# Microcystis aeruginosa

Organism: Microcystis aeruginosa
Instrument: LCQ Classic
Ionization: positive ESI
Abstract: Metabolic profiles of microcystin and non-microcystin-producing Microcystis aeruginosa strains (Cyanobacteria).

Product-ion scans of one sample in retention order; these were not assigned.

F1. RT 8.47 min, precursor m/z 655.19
{210.1738 <7> 294.1025 <21> 299.3402 <5> 311.0024 <100> 328.1996 <33> 473.9692 <16> 491.2157 <7> 539.4509 <11> 637.0432 <11> 646.6570 <15>}

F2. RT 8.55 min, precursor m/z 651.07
{494.9500 <30> 577.2305 <4> 590.9109 <11> 633.0193 <100>}

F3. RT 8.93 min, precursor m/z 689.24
{210.0448 <14> 294.0279 <38> 310.1209 <10> 311.0994 <100> 328.3401 <17> 491.1575 <19> 647.0050 <13> 655.2697 <10> 671.0370 <28> 672.2349 <30>}

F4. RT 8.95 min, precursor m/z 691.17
{293.2203 <19> 311.1114 <100> 312.0304 <18> 313.2875 <12> 328.3239 <19> 519.3264 <12> 649.0677 <7> 672.3108 <8> 673.1051 <24> 689.4458 <10>}

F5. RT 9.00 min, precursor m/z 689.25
{285.9500 <13> 293.9747 <29> 311.1089 <98> 328.0315 <40> 491.3402 <19> 528.8936 <4> 655.1274 <25> 671.0911 <100>}

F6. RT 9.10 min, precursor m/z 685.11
{528.7734 <26> 566.2211 <2> 624.8810 <10> 667.0049 <100>}

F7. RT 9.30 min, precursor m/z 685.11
{429.1455 <4> 528.7305 <25> 624.9749 <11> 667.0042 <100>}

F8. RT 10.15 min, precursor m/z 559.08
{405.0909 <5> 475.9905 <38> 488.0620 <100> 489.0502 <19>}

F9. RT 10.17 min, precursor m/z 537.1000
{198.1570 <4> 223.1348 <5> 223.8811 <7> 251.9611 <24> 268.7843 <17> 285.8951 <22> 326.1328 <5> 492.2493 <6> 508.2503 <7> 519.0229 <100>}

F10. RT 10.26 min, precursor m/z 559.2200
{390.8867 <20> 392.0883 <17> 416.0704 <78> 459.9886 <100> 460.9277 <40> 477.0829 <14> 487.8797 <60> 490.2366 <66> 531.0059 <52> 540.2444 <15>}

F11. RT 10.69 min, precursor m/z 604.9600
{511.9879 <3> 513.1160 <4> 520.8992 <2> 523.2351 <3> 537.0233 <3> 538.4500 <9> 539.0992 <48> 539.9940 <43> 541.0105 <100> 586.8342 <8>}

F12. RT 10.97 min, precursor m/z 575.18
{378.9513 <3> 418.0116 <54> 419.0146 <9> 461.9135 <100> 462.9579 <20> 491.9572 <29> 492.9968 <6>}
